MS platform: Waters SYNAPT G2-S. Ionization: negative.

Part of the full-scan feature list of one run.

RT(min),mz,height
1.57,280.974,7.0e3
1.57,187.007,6.5e3
1.57,215.002,6.5e3
1.59,218.997,5.9e4
1.60,338.092,7.1e3
1.62,202.072,7.6e4
1.62,246.992,7.4e3
1.62,315.073,6.0e3
1.64,263.023,7.2e3
1.64,267.073,5.2e3
1.65,218.997,6.9e4
1.65,147.066,1.8e4
1.65,264.055,1.2e4
1.65,270.110,1.0e4
1.65,111.008,7.2e3
1.65,253.083,6.9e3
1.65,288.121,6.4e3
1.65,205.035,5.7e3
1.65,329.052,5.2e3
1.68,215.104,1.1e5
1.68,173.093,1.4e4
1.68,131.035,1.4e4
1.68,263.077,7.9e3
1.68,273.062,5.0e3
1.70,227.997,5.8e4
1.70,283.141,1.0e4
1.70,549.112,9.0e3
1.70,137.024,7.3e3
1.72,381.014,3.7e5
1.72,204.981,4.6e4
1.72,203.002,2.9e4
1.72,232.976,2.3e4
1.72,331.068,1.2e4
1.72,411.110,1.0e4
1.72,125.024,9.1e3
1.72,419.120,5.2e3
1.73,241.083,1.1e4
1.73,142.051,6.6e3
1.73,471.164,6.0e3
1.73,303.120,5.8e3
1.73,409.045,5.5e3
1.73,173.045,5.2e3
1.75,301.057,6.6e5
1.75,380.063,4.0e5
1.75,113.024,4.1e4
1.75,603.122,3.1e4
1.75,477.126,2.1e4
1.75,175.025,1.9e4
1.75,246.992,1.4e4
1.75,288.055,1.1e4
1.75,204.031,1.0e4
1.75,305.082,8.6e3
1.75,249.062,7.2e3
1.75,277.084,5.6e3
1.75,306.065,5.4e3
1.77,263.023,1.4e5
1.77,229.119,3.6e4
1.77,220.976,1.5e4
1.77,188.093,9.2e3
1.77,230.997,6.0e3
1.77,183.066,5.2e3
1.77,343.068,5.2e3
1.77,466.060,5.1e3
1.77,187.109,5.0e3
1.79,315.072,7.7e4
1.79,274.003,6.3e4
1.79,477.090,2.0e4
1.79,401.110,1.9e4
1.79,259.130,1.9e4
1.79,220.065,1.3e4
1.79,183.030,7.7e3
1.79,413.110,6.4e3
1.79,329.052,6.1e3
1.79,208.959,5.4e3
1.79,290.034,4.8e3
1.80,365.019,1.7e5
1.80,295.131,1.1e5
1.80,161.045,3.4e4
1.80,248.006,3.3e4
1.80,144.066,3.1e4
1.80,188.986,2.6e4
1.80,206.997,2.3e4
1.80,285.062,8.2e3
1.80,271.130,6.7e3
1.80,509.103,6.6e3
1.80,359.062,5.8e3
1.80,329.086,5.5e3
1.80,409.081,5.2e3
1.80,449.094,4.8e3
1.82,357.083,1.7e5
1.82,239.997,8.3e4
1.82,255.051,3.8e4
1.82,214.072,3.2e4
1.82,263.077,2.3e4
1.82,285.146,1.6e4
1.82,277.039,5.3e3
1.84,232.976,1.5e5
1.84,218.103,1.4e5
1.84,279.996,6.3e4
1.84,153.019,3.1e4
1.84,218.997,2.7e4
1.84,376.071,2.1e4
1.84,137.024,1.5e4
1.84,242.013,1.5e4
1.84,227.997,1.1e4
1.84,200.002,8.9e3
1.84,316.076,8.2e3
1.84,277.002,7.4e3
1.84,279.109,6.8e3
1.87,233.013,6.8e4
1.87,203.002,2.4e4
1.87,303.072,2.1e4
1.87,305.034,7.7e3
1.87,176.036,7.3e3
1.87,255.992,7.2e3
1.87,194.045,6.7e3
1.87,128.035,6.4e3
1.88,261.008,1.1e6
1.88,246.992,5.1e5
1.88,217.018,4.3e5
1.88,167.035,6.9e4
1.88,137.060,3.1e4
1.88,219.014,1.4e4
1.88,152.011,1.3e4
1.88,123.045,1.1e4
1.88,328.068,9.2e3
1.88,245.013,6.4e3
1.88,395.029,5.6e3
1.90,230.997,2.8e6
1.90,151.040,1.7e5
1.90,308.081,3.7e4
1.90,160.040,3.6e4
1.90,204.030,3.1e4
1.90,187.007,1.2e4
1.90,107.050,8.9e3
1.90,447.025,7.5e3
1.92,204.981,1.1e6
1.92,125.024,8.5e4
1.92,272.060,2.6e4
1.92,345.040,1.4e4
1.92,276.055,9.1e3
1.92,123.008,7.5e3
1.92,407.066,6.4e3
1.93,216.981,6.8e4
1.93,258.992,5.4e4
1.93,302.034,3.2e4
1.93,285.058,1.6e4
1.93,409.081,1.2e4
1.93,179.035,8.3e3
1.93,137.024,6.9e3
1.93,323.075,6.2e3
1.93,274.039,6.0e3
1.93,270.008,4.9e3
1.95,286.003,7.2e4
1.95,238.075,2.7e4
1.95,382.057,1.7e4
1.95,315.072,1.3e4
1.95,266.082,6.8e3
1.95,284.125,6.6e3
1.95,152.035,6.6e3
1.95,455.070,6.5e3
1.95,308.117,6.1e3
1.95,162.056,5.6e3
1.97,188.986,2.5e6
1.97,109.029,2.8e5
1.97,181.050,1.8e4
1.99,329.031,3.3e4
1.99,187.007,1.4e4
1.99,274.093,1.4e4
1.99,304.050,9.8e3
1.99,228.033,5.9e3
2.00,144.045,2.6e4
2.00,324.073,1.6e4
2.00,303.062,1.2e4
2.00,303.018,1.1e4
2.00,223.062,9.0e3
2.00,372.094,7.9e3
2.00,188.035,6.1e3
2.00,306.102,5.3e3
2.02,279.102,6.9e4
2.02,433.115,3.6e4
2.02,301.056,9.1e3
2.02,379.034,8.6e3
2.02,227.997,7.5e3
2.02,300.019,7.2e3
2.02,215.997,5.2e3
2.02,137.024,5.0e3
2.05,285.062,6.1e4
2.05,278.107,1.7e4
2.05,621.111,1.3e4
2.05,119.050,1.0e4
2.05,355.067,8.6e3
2.05,222.077,7.6e3
2.05,380.063,7.6e3
2.05,313.056,5.2e3
2.05,389.182,5.1e3
2.07,336.073,2.3e5
2.07,261.007,9.9e4
2.07,247.028,7.5e4
2.07,160.040,6.1e4
2.07,163.040,5.2e4
2.07,175.025,2.6e4
2.07,113.024,1.7e4
2.07,212.002,1.0e4
2.07,497.077,1.0e4
2.07,350.128,8.7e3
2.07,167.071,8.4e3
2.07,457.183,6.0e3
2.07,365.146,5.3e3
2.08,273.008,3.4e5
2.08,204.981,2.3e5
2.08,275.023,1.4e5
2.08,193.051,7.3e4
2.08,125.024,1.9e4
2.08,293.016,1.1e4
2.08,134.037,8.7e3
2.08,178.027,7.3e3
2.08,333.029,6.9e3
2.08,292.086,5.6e3
2.10,172.991,4.6e5
2.10,258.992,9.3e4
2.10,272.060,4.3e4
2.10,179.035,2.3e4
2.10,293.124,1.1e4
2.10,233.012,8.3e3
2.10,270.992,5.3e3
2.12,188.986,7.7e5
2.12,109.029,8.3e4
2.12,158.082,4.9e4
2.12,341.088,3.0e4
2.12,175.061,2.9e4
2.12,162.056,8.3e3
2.12,409.094,6.7e3
2.12,582.092,5.1e3
2.13,239.997,4.2e4
2.13,455.070,1.3e4
2.13,269.067,9.3e3
2.13,153.019,6.7e3
2.15,294.102,1.4e4
2.17,245.013,6.6e6
2.17,165.055,1.5e5
2.17,513.016,3.0e4
2.17,121.066,2.3e4
2.17,443.168,1.6e4
2.17,203.002,1.5e4
2.17,245.450,1.3e4
2.17,291.103,1.3e4
2.17,119.050,8.3e3
2.17,528.988,7.1e3
2.17,245.350,5.9e3
2.17,218.997,5.0e3
2.19,305.070,5.6e4
2.19,387.167,5.4e4
2.19,261.007,3.4e4
2.19,252.088,1.8e4
2.19,633.188,6.9e3
2.19,266.995,6.8e3
2.19,281.114,5.9e3
2.20,215.002,6.8e4
2.20,308.099,4.2e4
2.20,135.045,1.0e4
2.20,403.199,8.9e3
2.20,709.109,6.2e3
2.20,463.089,5.5e3
2.20,230.104,5.4e3
2.23,242.997,3.8e4
2.23,261.088,6.9e3
2.23,485.113,6.2e3
2.25,212.002,2.1e6
2.25,273.008,3.3e4
2.25,401.157,2.4e4
2.25,338.089,1.6e4
2.25,446.995,1.3e4
2.25,132.045,1.2e4
2.25,193.050,8.7e3
2.25,480.005,8.3e3
2.27,431.193,7.9e3
2.28,172.991,1.6e5
2.28,269.114,2.7e4
2.28,399.167,1.1e4
2.28,210.077,9.3e3
2.30,178.051,4.8e5
2.30,429.084,2.6e5
2.30,404.194,1.5e5
2.30,253.051,1.4e5
2.30,134.061,9.0e4
2.30,319.140,2.7e4
2.30,175.025,1.9e4
2.30,222.081,1.9e4
2.30,113.024,9.0e3
2.30,242.013,8.1e3
2.30,415.162,7.9e3
2.30,445.079,5.1e3
2.32,642.095,2.5e4
2.32,287.023,2.2e4
2.32,617.205,6.6e3
2.33,295.130,2.2e5
2.33,401.183,4.1e4
2.33,273.091,4.8e3
2.35,332.082,3.4e4
2.35,387.167,2.8e4
2.35,459.094,2.7e4
2.35,283.061,9.4e3
2.35,129.055,8.3e3
2.37,348.088,2.4e5
2.37,708.131,4.5e4
2.37,741.142,4.3e4
2.37,495.121,1.8e4
2.37,314.100,8.9e3
2.39,371.135,4.2e4
2.41,404.194,2.4e5
2.41,650.215,2.5e4
2.41,617.204,1.9e4
2.41,403.198,6.8e3
2.41,595.133,4.9e3
2.43,236.060,6.2e3
2.45,513.016,5.9e3
2.45,180.067,5.2e3
2.47,250.073,1.8e4
2.47,480.006,1.1e4
2.47,266.995,5.8e3
2.48,293.017,1.4e4
2.50,299.078,1.5e4
2.52,644.111,2.2e4
2.52,121.029,1.5e4
2.52,677.120,7.0e3
2.52,175.025,6.9e3
2.53,431.100,1.6e5
2.53,863.208,2.1e4
2.53,255.067,1.8e4
2.53,172.098,1.5e4
2.53,435.142,9.8e3
2.53,190.051,7.5e3
2.53,146.061,6.5e3
2.53,130.087,6.3e3
2.55,192.067,4.2e4
2.55,293.064,3.9e4
2.55,307.141,3.4e4
2.55,218.997,1.3e4
2.55,253.036,9.4e3
2.55,416.194,8.5e3
2.55,225.114,8.4e3
2.57,224.093,2.1e4
2.57,401.183,1.1e4
2.57,319.140,9.6e3
2.57,403.198,6.0e3
2.63,418.209,5.0e4
2.65,429.084,3.3e4
2.65,252.052,6.0e3
2.65,253.052,4.9e3
2.67,295.130,2.8e4
2.67,163.040,1.0e4
2.67,119.050,8.6e3
2.67,405.214,8.2e3
2.67,399.167,7.0e3
2.68,172.098,5.6e4
2.68,130.087,3.4e4
2.68,159.066,2.0e4
2.68,214.109,1.7e4
2.68,363.131,6.8e3
2.68,325.094,6.7e3
2.68,115.076,5.9e3
2.68,228.125,5.0e3
2.70,347.136,8.3e3
2.70,227.129,6.6e3
2.70,416.194,6.3e3
2.72,189.077,2.1e4
2.74,283.083,4.9e4
2.74,360.149,1.3e4
2.74,254.050,8.7e3
2.74,113.024,6.2e3
2.74,206.082,5.3e3
2.74,371.136,4.8e3
2.75,182.082,2.6e5
2.75,203.002,6.0e4
2.75,334.134,7.2e3
2.75,123.045,5.7e3
2.78,173.082,7.1e3
2.80,194.046,1.7e5
2.80,150.056,1.2e5
2.80,376.144,3.5e4
2.80,434.118,6.8e3
2.80,479.120,5.0e3
2.82,231.077,1.5e5
2.82,347.135,1.4e4
2.82,359.135,7.9e3
2.82,156.045,5.0e3
2.83,399.166,1.2e4
2.83,380.176,6.7e3
2.83,535.183,4.8e3
2.85,431.099,2.7e5
2.85,374.136,1.8e4
2.85,453.081,1.6e4
2.85,635.200,1.5e4
2.85,170.082,1.0e4
2.85,445.078,8.9e3
2.85,255.066,6.2e3
2.87,375.167,1.5e4
2.87,165.055,1.4e4
2.87,242.997,8.0e3
